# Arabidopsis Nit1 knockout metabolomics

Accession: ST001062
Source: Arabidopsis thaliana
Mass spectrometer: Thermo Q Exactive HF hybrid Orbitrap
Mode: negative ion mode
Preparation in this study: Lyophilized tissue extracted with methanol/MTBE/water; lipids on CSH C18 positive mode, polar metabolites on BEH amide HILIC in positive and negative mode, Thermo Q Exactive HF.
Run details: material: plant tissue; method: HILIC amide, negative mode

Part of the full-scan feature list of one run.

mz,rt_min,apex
111.7657,6.02,1.1e6
100.9324,6.02,8.4e5
379.9426,6.02,6.7e5
787.1345,6.02,6.3e5
320.9592,6.02,4.3e5
285.0010,6.02,4.1e5
402.0679,6.02,3.3e5
112.0141,6.02,3.2e5
148.0619,6.02,3.1e5
95.9512,6.02,3.0e5
496.0787,6.03,9.9e5
545.0219,6.03,7.3e5
372.0430,6.03,7.2e5
895.1170,6.03,7.1e5
283.0859,6.03,5.5e5
815.1595,6.03,5.1e5
205.0435,6.03,4.8e5
353.1720,6.03,4.5e5
74.9887,6.03,2.4e5
485.9876,6.03,2.9e5
101.5074,6.05,3.1e5
191.0191,6.06,1.5e6
369.0828,6.06,1.4e6
129.0182,6.06,1.3e6
277.1196,6.06,2.3e5
147.0289,6.06,2.3e5
439.1612,6.07,1.6e6
89.0231,6.07,5.1e5
132.8668,6.07,4.9e5
535.1464,6.07,3.5e5
185.0310,6.07,3.3e5
85.0282,6.07,2.7e5
323.0886,6.10,8.4e5
100.9324,6.10,6.8e5
139.9979,6.10,3.9e5
188.0347,6.10,2.7e5
463.1727,6.10,7.6e5
101.0232,6.10,4.6e5
112.9867,6.10,4.0e5
161.0082,6.10,3.5e5
112.9844,6.10,3.5e5
134.8639,6.10,3.3e5
424.0505,6.10,2.6e5
440.0239,6.10,2.4e5
361.1144,6.11,3.9e5
214.8795,6.11,2.5e5
100.9324,6.12,6.3e5
353.1721,6.12,5.8e5
418.0851,6.13,9.6e5
659.1236,6.13,9.0e5
463.0491,6.13,5.1e5
267.0737,6.13,3.9e5
187.8603,6.13,3.7e5
116.9274,6.13,2.9e5
429.1770,6.13,2.6e5
99.0075,6.14,1.1e6
89.0231,6.14,4.5e5
514.1568,6.14,3.3e5
473.2031,6.14,2.8e5
531.1467,6.14,2.3e5
325.0779,6.16,3.6e5
236.0046,6.17,2.8e6
173.0083,6.17,2.1e6
142.9976,6.17,1.6e6
345.1093,6.17,1.2e6
549.0862,6.17,1.2e6
99.0075,6.17,1.2e6
124.9829,6.17,7.0e5
111.0076,6.17,5.9e5
446.1163,6.17,5.0e5
184.0316,6.17,4.6e5
610.2000,6.17,4.5e5
306.0765,6.17,4.4e5
146.9649,6.17,4.0e5
356.0837,6.17,3.6e5
385.1506,6.17,3.2e5
228.0371,6.17,2.6e5
242.0154,6.17,2.5e5
500.1568,6.17,2.7e6
341.1242,6.17,1.5e6
133.0495,6.17,1.0e6
495.0755,6.17,6.7e5
145.0132,6.17,2.9e5
481.1737,6.18,2.5e6
480.1773,6.18,6.4e5
358.0996,6.18,4.0e5
175.0240,6.18,2.8e5
236.0562,6.19,5.0e5
242.0517,6.19,4.0e5
187.8605,6.20,7.7e5
214.8796,6.20,5.1e5
189.8573,6.20,4.5e5
181.0169,6.20,4.1e5
223.0246,6.21,1.5e6
355.1038,6.21,1.3e6
427.0618,6.21,1.2e6
100.9324,6.21,1.1e6
490.1603,6.21,5.7e5
393.1340,6.21,5.5e5
339.1086,6.21,3.8e5
115.9195,6.21,3.2e5
278.0107,6.21,2.7e5
404.0869,6.21,2.6e5
357.1193,6.21,1.6e6
93.9710,6.21,5.9e5
536.1455,6.21,3.8e5
294.9758,6.21,3.2e5
376.0745,6.21,3.1e5
96.5189,6.21,2.7e5
80.9634,6.22,3.5e5
533.1453,6.23,9.8e5
392.1048,6.23,2.6e6
198.0486,6.23,1.1e6
80.9638,6.23,7.1e5
197.3945,6.24,2.3e6
190.7872,6.24,2.1e6
93.9715,6.24,1.8e6
193.3098,6.25,3.3e6
194.7916,6.25,3.3e6
97.2762,6.25,2.4e6
197.3910,6.25,2.2e6
81.9519,6.25,1.3e6
97.2782,6.25,1.1e6
136.0061,6.25,3.9e5
293.9747,6.26,2.8e6
190.7902,6.26,2.3e6
193.3061,6.26,2.3e6
194.7956,6.26,2.2e6
122.9746,6.26,1.7e6
106.9796,6.26,7.9e5
196.3395,6.26,4.9e5
198.0435,6.26,3.7e5
562.1619,6.28,7.4e5
368.0658,6.28,6.3e5
278.0106,6.28,5.9e5
432.1547,6.29,3.4e6
365.1240,6.29,9.7e5
384.0611,6.29,5.3e5
560.2017,6.29,5.1e5
540.1378,6.29,4.2e5
380.9826,6.29,4.1e5
376.0739,6.29,3.8e5
96.5188,6.29,2.4e5
262.0369,6.30,4.9e5
374.0766,6.31,6.9e5
300.0936,6.31,6.2e5
194.0955,6.31,2.4e6
666.2443,6.31,1.5e6
100.9324,6.31,1.3e6
224.0641,6.31,4.4e5
115.9195,6.31,4.0e5
144.9224,6.31,3.3e5
89.0230,6.31,3.2e5
129.9351,6.31,3.0e5
223.1336,6.31,3.0e5
560.1801,6.31,2.4e5
427.0618,6.32,1.8e6
231.9315,6.32,8.7e5
473.2033,6.32,6.1e5
101.0232,6.32,5.3e5
615.2466,6.32,4.3e5
610.1823,6.32,3.3e5
404.0870,6.32,2.8e5
193.3093,6.32,2.4e5
411.0881,6.33,2.1e6
194.1017,6.33,7.3e5
166.0502,6.33,4.2e5
415.1248,6.33,3.1e5
134.8936,6.33,2.8e5
328.1038,6.34,3.2e5
242.0518,6.34,6.1e5
531.1000,6.34,6.0e5
693.2198,6.34,5.7e5
544.1678,6.34,3.0e5
216.8763,6.34,2.4e5
514.1571,6.35,2.8e6
340.0755,6.35,1.2e6
468.1514,6.35,1.1e6
133.0496,6.35,1.1e6
214.8796,6.35,7.6e5
361.1144,6.35,3.4e5
531.1470,6.35,3.3e5
510.1652,6.35,2.5e5
490.1604,6.36,3.6e5
189.0301,6.37,3.7e5
666.2450,6.38,2.5e6
427.1976,6.38,1.1e6
473.2032,6.38,6.5e5
534.1828,6.38,4.7e5
471.1875,6.38,3.3e5
179.0554,6.38,3.9e5
99.0075,6.39,5.1e5
682.2399,6.39,4.9e5
428.0867,6.39,3.8e5
813.3231,6.39,2.9e5
481.0596,6.40,1.1e6
475.2190,6.41,5.5e5
617.2626,6.42,1.4e6
528.1762,6.42,1.4e6
812.3204,6.42,6.5e5
213.0781,6.42,2.9e5
517.1712,6.42,2.9e5
373.0939,6.42,2.4e5
353.1092,6.42,2.3e5
335.1351,6.42,1.5e6
396.1149,6.42,6.3e5
228.0372,6.43,1.6e6
258.0620,6.43,1.5e6
241.8989,6.44,5.2e5
240.0513,6.44,3.5e5
344.1199,6.44,2.5e5
327.1299,6.45,6.0e5
323.1349,6.45,5.3e5
695.2141,6.45,4.1e5
429.2133,6.45,4.0e5
100.0028,6.45,3.8e5
476.1810,6.45,2.4e5
330.0469,6.46,3.6e6
351.1200,6.46,3.2e6
144.0292,6.46,2.5e6
414.1158,6.46,2.5e6
500.1568,6.46,9.0e5
473.1667,6.46,8.9e5
336.0576,6.46,7.2e5
223.0973,6.46,4.8e5
429.1769,6.46,4.4e5
668.2240,6.46,2.8e5
384.1153,6.46,2.3e5
179.1071,6.46,2.3e5
166.0171,6.47,7.9e5
129.0184,6.48,7.2e5
111.0076,6.48,4.1e5
256.0196,6.48,3.1e5
473.2029,6.48,2.9e5
236.0047,6.51,1.8e6
133.0495,6.51,1.3e6
161.0447,6.51,1.2e6
264.0879,6.51,1.1e6
252.1467,6.51,5.0e5
432.1006,6.51,2.4e5
369.0829,6.52,1.4e6
404.0694,6.53,5.7e5
295.0008,6.53,2.9e5
279.0270,6.53,5.4e5
146.9650,6.53,3.7e5
112.9844,6.53,3.3e5
189.8574,6.54,7.3e5
442.1293,6.54,4.8e5
310.0683,6.54,3.9e5
187.8604,6.55,1.1e6
546.1769,6.55,5.2e5
133.0495,6.56,1.1e6
414.1158,6.56,4.4e5
255.8222,6.57,2.3e6
257.8192,6.57,2.1e6
153.8676,6.57,1.3e6
201.8015,6.57,9.5e5
155.8647,6.57,9.1e5
259.8162,6.57,6.8e5
193.8150,6.57,5.4e5
172.8417,6.57,4.2e5
179.8398,6.57,3.8e5
174.8388,6.57,3.3e5
215.8682,6.57,2.5e5
310.0339,6.57,2.5e5
111.0076,6.57,1.7e6
205.8392,6.57,9.9e5
207.8363,6.57,8.9e5
132.8668,6.57,6.2e5
572.0610,6.57,4.7e5
134.8639,6.57,3.9e5
209.8335,6.57,2.8e5
162.0585,6.57,2.6e5
125.8720,6.57,2.5e5
119.9064,6.57,2.4e5
247.0724,6.58,1.9e6
91.0024,6.58,1.6e6
354.1560,6.58,1.3e6
96.9589,6.58,1.2e6
100.9324,6.58,8.6e5
123.0258,6.58,8.4e5
71.0125,6.58,7.8e5
371.0988,6.58,7.0e5
224.0643,6.58,6.9e5
717.2176,6.58,6.4e5
285.0617,6.58,6.1e5
387.0971,6.58,5.2e5
214.0715,6.58,5.1e5
123.0287,6.58,4.3e5
256.0464,6.58,3.8e5
321.1094,6.58,3.7e5
496.0970,6.58,3.6e5
115.0024,6.58,3.6e5
245.0068,6.58,3.3e5
87.0075,6.58,3.2e5
550.0631,6.58,2.9e5
172.8295,6.58,2.4e5
207.0618,6.58,2.4e5
548.1779,6.59,5.7e5
96.9683,6.59,4.3e5
609.1473,6.59,2.6e5
317.1009,6.60,1.3e6
92.9267,6.60,8.5e5
94.9238,6.60,6.4e5
250.0941,6.60,2.8e5
263.0233,6.61,2.6e6
427.1612,6.61,2.5e6
471.1510,6.61,1.6e6
175.0240,6.61,1.3e6
273.0749,6.61,1.2e6
108.9008,6.61,5.6e5
183.0153,6.61,5.3e5
156.8463,6.61,4.3e5
154.8491,6.61,3.5e5
189.0511,6.61,3.5e5
179.0376,6.61,2.6e5
367.0936,6.61,1.1e6
477.2598,6.61,2.8e5
373.0810,6.62,8.5e5
72.9418,6.62,6.1e5
220.0283,6.62,4.4e5
129.0185,6.63,1.3e6
80.9736,6.63,9.8e5
82.9706,6.64,4.7e5
191.0344,6.64,3.7e5
103.0024,6.64,2.9e5
132.9224,6.64,2.7e5
112.9868,6.65,1.7e6
136.8906,6.65,1.4e6
96.9684,6.65,1.2e6
223.0973,6.65,1.0e6
70.9448,6.65,8.2e5
353.1722,6.65,6.8e5
219.0143,6.65,6.2e5
147.0289,6.65,6.1e5
158.8460,6.65,5.7e5
87.0075,6.65,5.6e5
135.8937,6.65,5.1e5
179.1071,6.65,4.8e5
274.0838,6.65,4.4e5
185.0310,6.65,4.3e5
174.9462,6.65,4.1e5
236.9294,6.65,3.5e5
233.0963,6.65,3.1e5
389.1233,6.65,2.8e5
159.0484,6.65,2.8e5
166.8356,6.65,2.6e5
349.1870,6.65,2.6e5
209.9339,6.65,2.5e5
145.0608,6.65,2.5e5
731.1979,6.65,2.3e5
129.0182,6.66,3.2e6
208.9854,6.66,3.2e6
191.0191,6.66,2.9e6
208.9342,6.66,2.9e6
92.9268,6.66,2.9e6
111.0076,6.66,2.7e6
94.9238,6.66,2.2e6
109.0283,6.66,1.5e6
210.9308,6.66,1.4e6
71.0125,6.66,1.4e6
215.0324,6.66,1.2e6
182.0313,6.66,1.2e6
405.0779,6.66,1.1e6
85.0282,6.66,1.0e6
100.9324,6.66,8.8e5
274.1080,6.66,8.4e5
204.0298,6.66,8.3e5
406.0769,6.66,8.3e5
145.0132,6.66,8.2e5
354.1562,6.66,7.7e5
176.0743,6.66,7.3e5
120.0113,6.66,7.0e5
72.9918,6.66,6.3e5
226.0122,6.66,5.9e5
181.0169,6.66,5.4e5
335.1351,6.66,5.3e5
341.1246,6.66,5.2e5
190.0349,6.66,5.2e5
188.0922,6.66,5.2e5
132.0444,6.66,5.1e5
551.1778,6.66,4.9e5
265.0654,6.66,4.8e5
189.0698,6.66,4.8e5
441.1174,6.66,4.6e5
96.9209,6.66,4.5e5
83.0126,6.66,4.3e5
161.8415,6.66,4.3e5
133.0131,6.66,4.1e5
217.0294,6.66,4.1e5
194.9053,6.66,4.0e5
216.0511,6.66,3.3e5
255.0348,6.66,2.9e5
245.0433,6.66,2.8e5
174.9528,6.66,2.7e5
159.8443,6.66,2.4e5
300.1568,6.66,2.3e5
149.0234,6.66,2.3e5
381.0597,6.67,3.4e6
317.1010,6.67,3.0e6
